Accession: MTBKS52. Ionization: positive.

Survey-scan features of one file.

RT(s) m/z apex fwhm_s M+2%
777 408.372 1.6e1 5 -
777 284.920 8.1e0 5 -
778 335.270 1.7e1 4 -
778 245.881 1.3e1 4 -
779 117.965 1.5e1 8 -
779 549.435 9.0e0 5 -
779 113.971 2.4e1 4 -
780 130.974 8.1e0 4 -
781 531.414 1.4e1 4 -
781 186.976 3.1e1 5 -
782 128.954 1.4e1 15 -
782 313.917 9.1e0 4 -
783 100.508 4.2e1 5 -
783 100.013 2.0e1 14 -
783 115.968 2.7e1 10 -
783 117.967 1.2e1 4 -
784 141.964 3.8e1 8 -
784 101.074 1.2e1 7 -
784 138.976 1.0e1 5 -
784 140.958 9.9e0 3 -
785 145.955 1.8e1 7 -
786 117.962 1.9e1 4 -
786 154.969 1.4e1 11 -
786 256.916 9.1e0 3 -
786 144.991 1.7e1 3 -
786 137.968 1.2e1 5 -
786 531.410 1.2e1 3 -
786 142.994 1.0e1 4 -
787 110.020 2.9e1 49 -
787 223.993 2.2e1 15 -
787 182.966 3.5e1 7 -
787 110.520 8.1e0 5 -
788 158.008 1.5e1 4 -
788 186.979 3.0e1 10 -
788 364.348 1.0e1 6 -
789 570.463 1.1e1 3 -
789 101.508 9.8e0 13 -
789 158.964 2.7e1 4 -
789 571.479 1.0e1 6 -
789 465.223 9.1e0 3 -
790 243.889 2.7e1 6 -
790 313.911 1.1e1 7 -
790 101.071 1.4e1 3 -
790 101.011 9.1e0 6 -
791 141.002 3.2e1 4 -
791 165.995 2.0e1 6 -
794 158.003 1.2e1 5 -
794 115.967 2.8e1 14 -
794 137.966 1.8e1 8 -
794 144.985 1.2e1 3 -
794 340.354 1.1e1 6 -
794 114.017 1.0e1 4 -
794 274.872 1.0e1 2 -
794 353.281 8.1e0 3 -
795 195.996 1.0e1 6 -
796 142.995 1.8e1 7 -
796 182.965 2.3e1 4 -
796 138.976 8.7e0 4 -
797 141.962 2.8e1 5 -
797 100.014 1.9e1 3 -
797 101.074 1.8e1 5 -
797 156.997 1.5e1 6 -
797 125.969 9.1e0 5 -
798 101.511 1.1e1 6 -
798 158.010 1.0e1 4 -
799 101.506 9.0e0 6 -
800 114.015 9.1e0 5 -
800 130.969 8.1e0 6 -
800 263.239 9.1e0 9 -
801 165.993 2.3e1 13 -
802 338.287 1.5e1 5 -
802 244.888 9.1e0 6 -
802 223.993 2.4e1 21 -
802 340.370 1.1e1 3 -
803 182.967 3.3e1 9 -
803 158.968 2.3e1 6 -
803 487.361 1.5e1 5 -
803 435.264 1.1e1 7 -
804 141.961 2.5e1 11 -
804 117.963 1.4e1 11 -
804 114.019 1.0e1 3 -
804 100.960 1.0e1 9 -
805 113.018 3.1e1 18 -
805 158.005 1.1e1 3 -
806 101.073 1.5e1 7 -
806 100.012 1.4e1 15 -
806 138.985 1.3e1 4 -
806 117.958 1.2e1 4 -
806 113.966 2.4e1 12 -
806 241.891 2.0e1 6 -
806 313.906 1.3e1 7 -
807 142.995 1.8e1 8 -
807 570.479 8.1e0 6 -
807 114.014 8.1e0 4 -
808 337.278 3.3e1 8 -
808 158.964 2.7e1 12 -
808 101.509 1.1e1 8 -
808 711.212 9.1e0 5 -
808 466.266 5.0e1 5 -
808 125.971 8.1e0 8 -
808 130.972 8.1e0 6 -
809 271.096 2.2e1 5 -
809 966.549 1.6e1 3 -
809 537.195 2.5e1 8 -
809 270.600 1.3e1 5 -
810 145.954 2.2e1 13 -
810 506.266 2.0e1 5 -
810 101.012 9.1e0 9 -
810 536.186 2.1e1 4 -
810 137.968 1.4e1 3 -
810 542.190 1.2e1 11 -
811 448.259 3.7e1 10 -
811 965.553 2.9e1 5 -
811 144.987 1.6e1 12 -
811 300.982 1.1e1 10 -
811 111.121 1.0e1 5 -
811 579.207 9.1e0 5 -
811 467.270 1.4e1 4 -
811 685.124 1.4e1 7 -
812 158.005 9.1e0 6 -
812 512.228 8.1e0 3 -
812 302.984 4.9e1 12 -
812 541.186 3.8e1 8 -
812 578.193 2.2e1 4 -
812 256.922 8.4e0 3 -
813 466.262 4.3e1 5 -
813 245.884 1.1e1 3 -
814 537.189 2.1e1 6 -
814 142.989 1.7e1 3 -
814 300.975 1.6e1 5 -
814 114.016 1.0e1 4 -
815 115.968 3.2e1 52 -
815 186.986 2.5e1 7 -
815 271.101 2.3e1 5 -
815 165.995 1.8e1 4 -
815 117.962 1.1e1 6 -
815 128.954 8.1e0 5 -
815 466.272 3.6e1 4 -
815 484.281 2.0e1 8 -
815 335.269 8.2e0 8 -
816 438.382 1.2e1 4 -
816 269.100 1.0e1 6 -
816 291.616 1.6e1 6 -
817 271.099 2.3e1 3 -
817 165.986 1.7e1 5 -
817 137.969 1.2e1 7 -
817 965.549 1.9e1 7 -
817 313.911 1.4e1 6 -
818 537.198 2.1e1 12 -
818 417.246 1.4e1 8 -
818 158.963 1.9e1 3 -
819 113.016 3.6e1 10 -
819 639.133 1.9e1 3 -
819 112.519 3.8e1 64 -
819 144.982 1.2e1 8 -
819 101.007 1.0e1 6 -
819 270.605 1.0e1 4 -
819 291.119 8.1e0 5 -
820 304.980 2.1e1 10 -
820 182.966 2.7e1 8 -
820 113.964 2.5e1 4 -
821 101.073 2.3e1 9 -
821 484.276 1.8e1 6 -
821 138.979 9.8e0 5 -
821 302.984 3.3e1 5 -
821 542.195 1.0e1 4 -
822 270.101 4.7e1 9 -
822 145.959 2.7e1 31 -
822 241.893 1.9e1 4 -
822 542.185 1.6e1 5 -
822 117.963 1.5e1 5 -
822 291.611 1.4e1 6 -
822 137.973 1.2e1 6 -
822 506.260 2.6e1 4 -
823 543.196 1.1e1 6 -
823 537.189 2.2e1 9 -
823 790.595 1.1e1 3 -
824 466.269 3.5e1 7 -
824 284.912 1.5e1 5 -
824 101.510 1.1e1 11 -
825 270.097 4.1e1 5 -
825 290.614 2.5e1 8 -
825 114.019 1.2e1 6 -
825 149.027 8.8e0 3 -
825 141.963 2.5e1 7 -
825 536.194 1.1e1 3 -
826 302.984 3.9e1 5 -
826 141.000 3.7e1 23 -
827 186.980 2.5e1 3 -
828 241.892 2.4e1 5 -
828 571.484 1.5e1 4 -
828 137.967 1.4e1 4 -
828 256.921 1.3e1 4 -
828 790.601 1.6e1 8 -
828 473.348 1.0e1 5 -
829 245.889 1.8e1 6 -
829 101.011 1.3e1 12 -
829 102.129 9.2e0 4 -
829 101.070 1.6e1 3 -
830 223.989 1.7e1 6 -
830 366.332 8.1e0 3 -
830 243.888 4.4e1 5 -
830 572.487 9.1e0 6 -
830 747.571 9.1e0 4 -
831 408.369 1.4e1 6 -
831 448.255 1.0e1 3 -
831 142.994 2.0e1 6 -
831 639.164 8.2e0 5 -
832 284.921 2.2e1 6 -
832 429.309 1.5e1 4 -
832 158.967 2.3e1 7 -
833 114.017 1.3e1 12 -
833 117.963 1.3e1 7 -
833 399.298 1.0e1 5 -
834 141.988 3.9e1 24 -
834 570.457 9.1e0 3 -
834 186.985 3.5e1 6 -
835 223.995 2.5e1 8 -
835 144.990 1.4e1 4 -
835 145.955 2.7e1 7 -
836 140.998 4.4e1 12 -
836 165.995 2.1e1 7 -
836 182.193 1.6e1 4 -
836 256.916 1.0e1 3 -
837 142.997 2.0e1 6 -
837 284.915 1.8e1 10 -
837 112.519 4.4e1 23 -
838 614.493 1.1e1 8 -
838 243.893 3.8e1 6 -
839 182.967 3.1e1 10 -
839 186.982 2.8e1 5 -
839 241.889 2.5e1 3 -
839 144.987 2.3e1 4 -
840 101.075 1.7e1 4 -
840 834.608 1.2e1 3 -
840 158.964 2.2e1 6 -
840 156.993 1.2e1 5 -
841 117.965 1.4e1 10 -
841 526.444 1.1e1 5 -
842 256.920 1.3e1 8 -
843 141.988 4.4e1 12 -
843 101.071 1.9e1 7 -
843 100.012 1.9e1 11 -
843 223.997 2.4e1 7 -
843 452.412 1.1e1 4 -
844 186.985 3.4e1 10 -
844 144.984 1.4e1 5 -
844 101.010 1.4e1 7 -
844 137.966 1.1e1 6 -
845 790.578 1.3e1 6 -
845 485.121 2.0e1 4 -
846 337.277 2.0e1 5 -
847 702.543 1.9e1 6 -
847 165.991 1.9e1 10 -
847 746.579 1.6e1 4 -
848 156.993 1.4e1 4 -
848 352.322 1.4e1 5 -
848 443.332 1.1e1 10 -
848 540.563 1.0e1 3 -
848 335.157 2.5e1 5 -
848 337.161 1.0e1 4 -
849 279.239 4.1e1 5 -
849 113.965 2.0e1 18 -
850 101.011 1.3e1 9 -
850 141.000 5.0e1 28 -
850 145.957 2.8e1 16 -
850 125.974 9.2e0 8 -
851 245.887 1.9e1 5 -
851 578.570 1.1e1 4 -
851 380.336 9.8e0 3 -
851 590.559 9.1e0 6 -
852 142.991 2.2e1 9 -
852 496.456 9.6e0 5 -
853 186.982 4.0e1 8 -
853 156.994 1.9e1 6 -
853 571.482 1.5e1 15 -
853 466.439 9.5e0 6 -
853 157.000 1.4e1 4 -
853 138.982 1.3e1 7 -
854 531.403 4.9e1 8 -
854 335.269 1.1e1 4 -
854 552.547 1.1e1 5 -
854 137.966 1.0e1 7 -
854 578.560 9.1e0 6 -
855 429.323 1.3e1 3 -
855 146.980 1.0e1 7 -
855 149.028 9.1e0 5 -
855 733.453 2.3e1 6 -
855 526.454 1.2e1 4 -
856 648.618 1.3e1 4 -
856 614.476 9.1e0 5 -
856 468.461 9.1e0 4 -
857 245.886 2.2e1 7 -
857 158.962 1.8e1 4 -
857 570.460 1.7e1 4 -
857 313.918 1.0e1 4 -
857 385.197 1.0e1 5 -
857 580.578 1.0e1 3 -
858 223.994 2.4e1 15 -
858 466.428 1.1e1 4 -
858 154.973 9.4e0 3 -
858 616.424 2.1e1 5 -
858 101.010 1.1e1 4 -
858 746.551 1.0e1 4 -
859 633.419 3.7e1 4 -
859 141.990 3.7e1 8 -
859 599.426 2.7e1 4 -
859 140.962 1.3e1 5 -
859 182.197 1.1e1 11 -
859 594.606 9.1e0 4 -
859 618.418 9.1e0 3 -
860 576.539 8.1e0 4 -
860 790.584 1.0e1 6 -
861 241.892 1.8e1 5 -
861 510.435 1.1e1 7 -
862 447.261 2.7e1 4 -
862 284.918 2.3e1 21 -
862 505.250 1.2e1 3 -
862 496.479 8.1e0 5 -
863 115.967 2.4e1 4 -
863 464.445 9.2e0 3 -
863 182.968 4.2e1 20 -
864 145.961 2.6e1 5 -
864 480.457 9.1e0 4 -
864 490.424 8.1e0 3 -
865 552.536 1.3e1 5 -
865 138.978 1.2e1 5 -
865 595.619 8.1e0 9 -
866 596.624 1.0e1 4 -
866 256.918 1.0e1 8 -
866 186.982 4.1e1 9 -
866 438.393 1.4e1 5 -
866 540.559 1.1e1 5 -
866 244.890 1.1e1 5 -
867 790.600 1.0e1 5 -
867 285.910 1.0e1 2 -
867 562.542 9.1e0 7 -
867 457.350 9.1e0 3 -
867 552.561 1.3e1 5 -
867 634.628 1.2e1 4 -
867 506.472 1.0e1 6 -
868 576.566 1.1e1 6 -
868 367.199 1.7e1 3 -
868 156.996 1.0e1 4 -
868 554.582 9.1e0 4 -
869 442.450 1.4e1 3 -
869 394.351 1.0e1 7 -
869 312.263 9.1e0 2 -
870 311.265 3.1e1 8 -
870 271.095 1.5e1 6 -
870 466.447 1.0e1 4 -
870 145.957 2.5e1 10 -
871 622.626 2.1e1 5 -
871 571.483 2.1e1 5 -
871 483.282 1.3e1 7 -
871 576.555 1.2e1 4 -
871 241.889 2.1e1 4 -
872 512.508 1.1e1 4 -
872 270.101 3.0e1 10 -
872 541.186 1.5e1 3 -
872 551.534 9.1e0 8 -
873 466.267 2.6e1 6 -
873 101.013 1.2e1 9 -
873 540.554 1.2e1 4 -
873 578.575 9.1e0 2 -
873 186.984 3.8e1 5 -
873 646.620 1.2e1 4 -
873 552.558 1.0e1 3 -
873 624.651 9.1e0 5 -
874 311.267 3.0e1 2 -
874 588.550 9.7e0 3 -
874 606.596 9.1e0 6 -
874 102.132 9.1e0 7 -
874 538.547 8.2e0 6 -
874 357.270 1.0e1 4 -
874 338.342 1.0e1 6 -
874 100.956 8.2e0 4 -
875 141.987 4.4e1 4 -
875 466.276 3.0e1 5 -
875 528.456 9.1e0 5 -
875 101.010 1.7e1 8 -
875 564.550 1.2e1 4 -
875 582.589 9.1e0 4 -
875 507.497 8.1e0 4 -
876 141.983 4.4e1 5 -
876 602.572 1.6e1 7 -
876 117.964 1.5e1 4 -
876 550.541 1.3e1 7 -
876 571.466 1.0e1 3 -
876 244.884 1.1e1 6 -
877 466.268 2.9e1 5 -
877 291.897 8.1e0 5 -
877 185.988 1.1e1 4 -
877 588.543 9.1e0 4 -
878 165.991 2.2e1 16 -
878 100.959 8.9e0 7 -
878 256.267 4.5e1 5 -
878 271.098 1.6e1 8 -
878 467.281 1.3e1 7 -
878 546.510 1.2e1 4 -
